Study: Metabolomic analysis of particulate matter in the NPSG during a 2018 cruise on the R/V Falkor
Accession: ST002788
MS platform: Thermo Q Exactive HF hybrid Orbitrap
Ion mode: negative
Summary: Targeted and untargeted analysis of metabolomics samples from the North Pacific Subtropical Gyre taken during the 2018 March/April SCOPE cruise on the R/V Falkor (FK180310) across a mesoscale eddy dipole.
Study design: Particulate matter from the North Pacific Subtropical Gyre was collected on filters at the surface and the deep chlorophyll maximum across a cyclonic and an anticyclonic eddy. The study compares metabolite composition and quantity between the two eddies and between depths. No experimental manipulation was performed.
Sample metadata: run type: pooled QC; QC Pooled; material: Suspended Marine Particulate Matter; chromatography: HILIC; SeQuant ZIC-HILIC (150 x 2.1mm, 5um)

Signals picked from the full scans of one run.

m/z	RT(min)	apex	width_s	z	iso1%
149.046	12.95	1.4e5	13	-	-
114.019	12.95	1.2e5	16	-	-
74.024	12.95	1.0e5	6	-	-
92.024	12.96	5.4e5	4	-	-
136.051	12.96	5.2e5	6	-	-
163.062	12.96	5.1e5	5	-	-
81.045	12.96	4.0e5	6	-	-
131.035	12.96	3.5e5	3	-	-
157.051	12.96	3.0e5	4	-	-
123.055	12.96	2.9e5	6	-	-
162.067	12.96	2.8e5	7	-	-
124.051	12.96	2.7e5	7	-	-
147.067	12.96	2.3e5	6	-	-
172.062	12.96	1.9e5	11	-	-
161.045	12.96	1.2e5	34	-	-
92.959	12.96	1.0e5	33	-	-
60.967	12.99	5.5e5	17	-	-
75.008	12.99	1.5e5	8	-	-
127.039	12.99	1.1e5	49	-	-
61.027	13.02	2.7e5	26	-	-
92.024	13.04	3.8e5	5	-	-
65.997	13.04	1.9e5	5	-	-
95.024	13.04	1.6e5	6	-	-
85.028	13.04	9.9e4	8	-	-
157.015	13.05	1.3e5	26	-	-
215.092	13.08	7.6e4	5	-	-
249.970	13.10	1.6e5	80	-	-
78.918	13.10	1.5e5	18	-	-
60.974	13.11	1.8e5	6	-	-
133.984	13.16	4.8e5	39	-	-
125.899	13.16	1.9e5	37	-	-
199.170	13.16	1.6e5	116	-	-
161.082	13.16	7.8e4	5	-	-
136.051	13.17	5.0e5	4	-	-
163.062	13.17	4.5e5	4	-	-
189.078	13.17	2.4e5	12	-	-
93.008	13.17	2.2e5	6	-	-
198.078	13.17	1.7e5	19	-	-
146.035	13.17	1.2e5	9	-	-
149.962	13.20	9.5e4	6	-	-
256.947	13.24	1.5e5	163	-	-
93.033	13.25	2.6e5	136	-	-
82.029	13.27	4.3e5	5	-	-
118.040	13.27	3.9e5	6	-	-
162.066	13.27	2.1e5	22	-	-
205.072	13.27	1.7e5	31	-	-
111.019	13.27	1.6e5	11	-	-
172.062	13.27	1.6e5	9	-	-
144.056	13.27	1.5e5	15	-	-
171.138	13.27	1.0e5	12	-	-
61.003	13.28	4.2e5	21	-	-
210.078	13.30	1.3e5	9	-	-
85.028	13.30	1.0e5	6	-	-
99.044	13.33	1.1e5	46	-	-
60.957	13.36	2.2e5	10	-	-
134.035	13.37	4.5e5	8	-	-
66.009	13.37	4.4e5	5	-	-
108.019	13.37	2.9e5	16	-	-
65.997	13.37	2.3e5	13	-	-
125.035	13.37	1.6e5	22	-	-
149.046	13.37	1.6e5	16	-	-
105.935	13.37	9.3e4	16	-	-
560.876	13.39	1.2e5	12	-	-
120.056	13.42	4.8e5	6	-	-
157.051	13.42	3.8e5	8	-	-
159.067	13.42	3.1e5	7	-	-
160.051	13.42	1.8e5	6	-	-
93.008	13.42	1.6e5	9	-	-
161.046	13.42	1.1e5	6	-	-
110.035	13.43	2.4e5	13	-	-
201.077	13.43	1.1e5	13	-	-
99.019	13.43	1.0e5	6	-	-
117.018	13.45	9.6e4	11	-	-
367.036	13.48	1.3e5	7	-	-
135.970	13.49	1.3e5	39	-	-
172.976	13.51	2.5e5	13	-	-
220.944	13.51	8.8e4	8	-	-
61.017	13.54	3.8e5	10	-	-
171.990	13.59	1.9e5	7	-	-
61.010	13.60	1.2e5	6	-	-
133.040	13.60	9.2e4	11	-	-
166.054	13.62	1.4e5	25	-	-
560.876	13.63	1.1e5	4	-	-
143.107	13.66	1.9e5	12	-	-
101.023	13.66	1.1e5	8	-	-
137.035	13.71	1.5e5	7	-	-
101.034	13.71	1.4e5	8	-	-
130.040	13.72	5.7e5	6	-	-
133.051	13.72	5.5e5	5	-	-
124.051	13.72	5.4e5	5	-	-
159.067	13.72	5.0e5	7	-	-
147.067	13.72	4.7e5	5	-	-
97.040	13.72	4.5e5	3	-	-
175.062	13.72	4.4e5	5	-	-
162.067	13.72	4.2e5	3	-	-
98.023	13.72	3.7e5	8	-	-
149.046	13.72	3.3e5	3	-	-
69.008	13.72	3.0e5	7	-	-
114.019	13.72	2.6e5	3	-	-
94.003	13.72	2.2e5	5	-	-
99.019	13.74	2.7e5	7	-	-
256.877	13.75	3.2e5	5	-	-
434.800	13.77	4.7e5	27	-	-
96.923	13.77	3.0e5	7	-	-
283.264	13.77	2.2e5	16	-	-
107.043	13.78	4.9e5	9	-	-
95.983	13.78	4.3e5	8	-	-
93.008	13.78	4.2e5	6	-	-
96.934	13.80	3.8e5	11	-	-
84.008	13.80	2.4e5	12	-	-
198.918	13.81	4.2e5	18	-	-
332.838	13.81	4.1e5	23	-	-
625.794	13.83	3.9e5	15	-	-
61.017	13.83	3.6e5	6	-	-
227.307	13.85	5.2e5	12	-	-
80.964	13.85	4.8e5	9	-	-
390.862	13.85	4.1e5	6	-	-
100.959	13.86	5.0e5	21	-	-
510.799	13.86	5.0e5	15	-	-
60.947	13.86	3.6e5	46	-	-
81.045	13.86	3.6e5	6	-	-
61.036	13.86	3.6e5	29	-	-
97.047	13.88	5.4e5	19	-	-
527.825	13.88	3.7e5	8	-	-
436.797	13.88	2.3e5	7	-	-
95.951	13.89	5.4e5	6	-	-
534.766	13.89	5.2e5	17	-	-
218.905	13.92	4.0e5	22	-	-
339.904	13.92	2.4e5	6	-	-
81.952	13.94	5.3e5	22	-	-
97.029	13.94	5.0e5	21	-	-
533.769	13.94	3.8e5	17	-	-
61.027	13.94	3.3e5	48	-	-
642.820	13.95	3.9e5	15	-	-
434.815	13.97	4.1e5	28	-	-
336.846	14.00	2.3e5	12	-	-
91.021	14.01	2.8e5	12	-	-
96.888	14.03	3.4e5	17	-	-
339.904	14.06	3.7e5	11	-	-
96.870	14.06	2.9e5	10	-	-
283.265	14.07	1.9e5	41	-	-
96.908	14.09	4.9e5	6	-	-
97.009	14.11	4.3e5	7	-	-
88.987	14.12	3.4e5	19	-	-
157.123	14.14	2.5e5	7	-	-
336.834	14.15	4.6e5	38	-	-
256.877	14.17	3.9e5	24	-	-
238.879	14.17	1.7e5	17	-	-
254.894	14.18	1.5e5	15	-	-
199.170	14.18	1.5e5	20	-	-
435.801	14.18	1.4e5	19	-	-
125.899	14.18	1.4e5	19	-	-
82.040	14.20	5.2e5	6	-	-
81.045	14.20	4.7e5	5	-	-
134.035	14.20	4.5e5	7	-	-
107.024	14.20	3.6e5	19	-	-
133.051	14.21	2.8e5	7	-	-
120.056	14.23	4.4e5	7	-	-
90.009	14.23	3.6e5	14	-	-
86.024	14.23	3.0e5	8	-	-
255.233	14.24	2.7e5	30	-	-
154.905	14.24	1.2e5	12	-	-
61.998	14.27	2.0e5	6	-	-
336.846	14.27	1.2e5	6	-	-
97.009	14.29	2.0e5	5	-	-
61.010	14.32	1.6e5	8	-	-
61.004	14.32	1.6e5	14	-	-
157.051	14.34	4.5e5	8	-	-
122.035	14.34	4.5e5	17	-	-
118.040	14.34	4.1e5	4	-	-
130.040	14.34	3.9e5	16	-	-
60.957	14.34	3.1e5	71	-	-
147.067	14.34	3.0e5	11	-	-
124.051	14.34	2.9e5	9	-	-
74.024	14.34	2.0e5	16	-	-
99.044	14.34	1.2e5	16	-	-
210.908	14.35	1.5e5	18	-	-
121.028	14.38	1.7e5	59	-	-
166.054	14.38	1.4e5	7	-	-
176.932	14.40	2.3e5	17	-	-
96.942	14.40	2.1e5	9	-	-
114.018	14.40	1.1e5	11	-	-
61.027	14.41	3.0e5	18	-	-
325.849	14.43	2.5e5	4	-	-
143.107	14.43	2.0e5	26	-	-
115.039	14.44	1.3e5	84	-	-
213.149	14.44	8.1e4	10	-	-
184.062	14.47	9.9e4	10	-	-
147.029	14.51	9.9e4	5	-	-
213.073	14.51	9.4e4	19	-	-
560.876	14.52	1.2e5	10	-	-
135.970	14.52	1.0e5	6	-	-
146.071	14.54	2.2e5	20	-	-
227.302	14.54	1.7e5	14	-	-
116.024	14.54	1.1e5	13	-	-
161.046	14.54	1.0e5	13	-	-
85.028	14.54	9.6e4	7	-	-
136.051	14.55	4.4e5	8	-	-
118.040	14.55	4.4e5	7	-	-
148.051	14.55	4.3e5	4	-	-
121.051	14.55	4.1e5	7	-	-
134.035	14.55	4.0e5	6	-	-
159.067	14.55	3.8e5	14	-	-
163.062	14.55	3.5e5	6	-	-
130.040	14.55	3.5e5	7	-	-
123.055	14.55	3.2e5	18	-	-
133.051	14.55	3.2e5	6	-	-
189.078	14.55	2.4e5	13	-	-
121.040	14.55	1.9e5	20	-	-
177.077	14.55	1.7e5	14	-	-
119.024	14.55	1.2e5	6	-	-
190.073	14.55	1.0e5	7	-	-
131.035	14.57	4.8e5	6	-	-
171.067	14.57	4.0e5	10	-	-
157.051	14.57	3.4e5	6	-	-
172.062	14.57	1.9e5	16	-	-
101.060	14.57	1.7e5	43	-	-
146.035	14.57	1.2e5	6	-	-
137.035	14.57	1.2e5	13	-	-
203.093	14.57	9.4e4	8	-	-
96.056	14.60	1.3e5	13	-	-
252.921	14.61	1.8e5	38	-	-
158.008	14.63	9.8e4	10	-	-
101.034	14.63	8.2e4	11	-	-
219.175	14.64	4.1e5	545	-	-
186.078	14.64	2.9e5	15	-	-
216.089	14.64	1.9e5	16	-	-
144.056	14.64	1.8e5	15	-	-
98.966	14.64	1.7e5	25	-	-
201.077	14.64	1.5e5	16	-	-
198.078	14.64	1.3e5	16	-	-
228.089	14.64	9.5e4	7	-	-
94.913	14.64	9.4e4	8	-	-
82.029	14.66	4.8e5	10	-	-
150.066	14.66	3.5e5	6	-	-
194.930	14.66	2.6e5	19	-	-
61.027	14.66	2.6e5	15	-	-
125.035	14.66	2.2e5	9	-	-
138.066	14.66	1.9e5	23	-	-
111.019	14.66	1.5e5	11	-	-
69.008	14.66	1.4e5	7	-	-
114.019	14.66	1.1e5	8	-	-
135.970	14.66	1.1e5	16	-	-
164.046	14.66	9.5e4	8	-	-
134.960	14.69	1.2e5	21	-	-
60.870	14.75	5.0e5	16	-	-
125.899	14.75	1.7e5	8	-	-
96.969	14.77	4.3e5	59	-	-
61.009	14.77	1.8e5	27	-	-
117.018	14.78	1.1e5	18	-	-
99.044	14.78	9.5e4	10	-	-
89.023	14.78	9.4e4	14	-	-
60.980	14.80	1.4e5	4	-	-
89.013	14.80	9.7e4	11	-	-
146.035	14.81	1.4e5	8	-	-
114.019	14.81	1.1e5	20	-	-
120.056	14.83	4.9e5	10	-	-
119.024	14.83	1.6e5	11	-	-
198.078	14.83	1.4e5	14	-	-
116.024	14.83	1.4e5	10	-	-
135.055	14.83	1.0e5	6	-	-
156.056	14.83	9.9e4	7	-	-
190.073	14.83	8.3e4	6	-	-
187.062	14.86	1.8e5	22	-	-
249.970	14.86	1.4e5	47	-	-
184.062	14.86	1.1e5	9	-	-
92.959	14.86	9.1e4	16	-	-
101.023	14.86	9.1e4	8	-	-
227.305	14.88	1.9e5	38	-	-
98.965	14.88	1.6e5	5	-	-
133.040	14.88	1.4e5	17	-	-
164.046	14.88	1.3e5	9	-	-
97.039	14.88	1.0e5	9	-	-
216.089	14.88	1.0e5	7	-	-
174.067	14.88	8.0e4	7	-	-
61.036	14.94	2.3e5	27	-	-
125.034	14.97	1.7e5	16	-	-
63.999	14.97	1.3e5	9	-	-
99.019	14.97	1.1e5	12	-	-
60.870	14.98	5.7e5	6	-	-
199.170	14.98	1.4e5	88	-	-
105.935	14.98	1.3e5	20	-	-
127.039	14.98	9.8e4	9	-	-
66.009	15.00	2.8e5	9	-	-
256.947	15.00	9.4e4	11	-	-
61.027	15.01	2.3e5	14	-	-
129.091	15.01	1.3e5	51	-	-
135.970	15.01	1.1e5	25	-	-
129.018	15.01	7.9e4	7	-	-
92.024	15.05	4.5e5	9	-	-
136.051	15.05	4.4e5	10	-	-
65.997	15.05	3.2e5	11	-	-
162.066	15.05	2.3e5	22	-	-
172.062	15.05	1.9e5	16	-	-
98.966	15.05	1.6e5	14	-	-
202.073	15.05	1.6e5	12	-	-
84.008	15.05	1.3e5	7	-	-
161.046	15.05	1.2e5	5	-	-
94.029	15.05	1.0e5	10	-	-
203.093	15.05	1.0e5	9	-	-
99.044	15.05	9.5e4	6	-	-
240.871	15.06	8.6e4	10	-	-
92.959	15.06	8.2e4	6	-	-
96.976	15.09	1.2e5	42	-	-
100.039	15.09	9.3e4	25	-	-
185.082	15.14	9.8e4	10	-	-
148.961	15.15	4.1e5	44	-	-
157.015	15.15	1.3e5	55	-	-
61.026	15.17	2.7e5	10	-	-
60.978	15.17	1.4e5	13	-	-
138.937	15.17	1.1e5	13	-	-
213.073	15.17	9.0e4	15	-	-
78.918	15.18	1.4e5	110	-	-
92.959	15.18	7.2e4	5	-	-
128.034	15.20	9.2e4	7	-	-
98.965	15.21	1.7e5	7	-	-
101.023	15.23	1.0e5	15	-	-
125.899	15.25	1.6e5	17	-	-
101.034	15.25	8.8e4	10	-	-
60.870	15.28	5.0e5	13	-	-
125.035	15.28	2.7e5	11	-	-
94.004	15.28	1.7e5	9	-	-
164.046	15.28	1.4e5	17	-	-
163.062	15.29	5.1e5	11	-	-
150.066	15.29	4.2e5	14	-	-
107.024	15.29	3.5e5	9	-	-
99.019	15.29	2.2e5	12	-	-
114.019	15.29	1.9e5	18	-	-
166.061	15.29	1.5e5	7	-	-
82.040	15.31	5.4e5	10	-	-
66.009	15.31	4.8e5	16	-	-
133.051	15.31	4.0e5	12	-	-
108.019	15.31	3.8e5	8	-	-
96.008	15.31	1.9e5	16	-	-
150.030	15.31	1.9e5	16	-	-
227.301	15.31	1.9e5	16	-	-
74.024	15.31	1.7e5	18	-	-
61.009	15.31	1.7e5	25	-	-
113.034	15.31	1.7e5	12	-	-
152.046	15.31	1.7e5	21	-	-
161.082	15.31	1.6e5	8	-	-
161.046	15.31	1.6e5	10	-	-
96.056	15.31	1.6e5	8	-	-
135.055	15.31	1.5e5	12	-	-
134.071	15.31	1.4e5	15	-	-
110.043	15.31	1.3e5	29	-	-
108.056	15.31	1.2e5	13	-	-
80.011	15.31	9.7e4	12	-	-
61.027	15.32	2.8e5	44	-	-
98.966	15.32	1.7e5	11	-	-
61.027	15.34	2.6e5	20	-	-
61.036	15.34	2.1e5	20	-	-
61.017	15.35	5.1e5	6	-	-
60.978	15.35	1.6e5	31	-	-
89.013	15.35	1.5e5	24	-	-
85.028	15.37	1.3e5	10	-	-
99.044	15.37	9.5e4	15	-	-
165.077	15.38	1.6e5	14	-	-
249.970	15.38	1.4e5	36	-	-
203.093	15.38	1.0e5	8	-	-
101.034	15.40	1.3e5	17	-	-
134.960	15.41	1.2e5	78	-	-
60.974	15.43	1.9e5	41	-	-
60.973	15.46	1.5e5	10	-	-
61.027	15.48	2.3e5	6	-	-
149.962	15.48	6.4e4	10	-	-
227.305	15.49	2.1e5	27	-	-
118.941	15.49	6.8e4	6	-	-
348.870	15.52	1.3e5	20	-	-
61.017	15.54	5.3e5	8	-	-
147.067	15.54	3.1e5	25	-	-
135.055	15.54	1.3e5	7	-	-
108.039	15.54	1.1e5	7	-	-
140.046	15.54	1.1e5	7	-	-
107.037	15.54	9.4e4	10	-	-
69.008	15.55	1.6e5	7	-	-
117.019	15.55	1.2e5	11	-	-
89.023	15.55	9.0e4	9	-	-
119.024	15.57	2.1e5	10	-	-
201.078	15.57	1.5e5	25	-	-
158.007	15.57	1.5e5	20	-	-
157.015	15.57	1.3e5	16	-	-
60.974	15.60	2.2e5	43	-	-
61.009	15.60	1.5e5	26	-	-
134.071	15.60	1.5e5	14	-	-
183.067	15.60	1.3e5	8	-	-
105.935	15.63	1.5e5	22	-	-
60.870	15.65	5.4e5	7	-	-
116.024	15.65	2.1e5	16	-	-
164.046	15.65	1.8e5	6	-	-
166.061	15.65	1.5e5	9	-	-
190.073	15.65	1.3e5	13	-	-
74.024	15.66	1.7e5	10	-	-
116.927	15.69	3.0e5	46	-	-
113.034	15.71	1.2e5	5	-	-
139.050	15.71	9.7e4	14	-	-
61.001	15.74	4.3e5	5	-	-
97.040	15.76	2.3e5	26	-	-
94.029	15.76	1.5e5	7	-	-
560.876	15.76	1.4e5	9	-	-
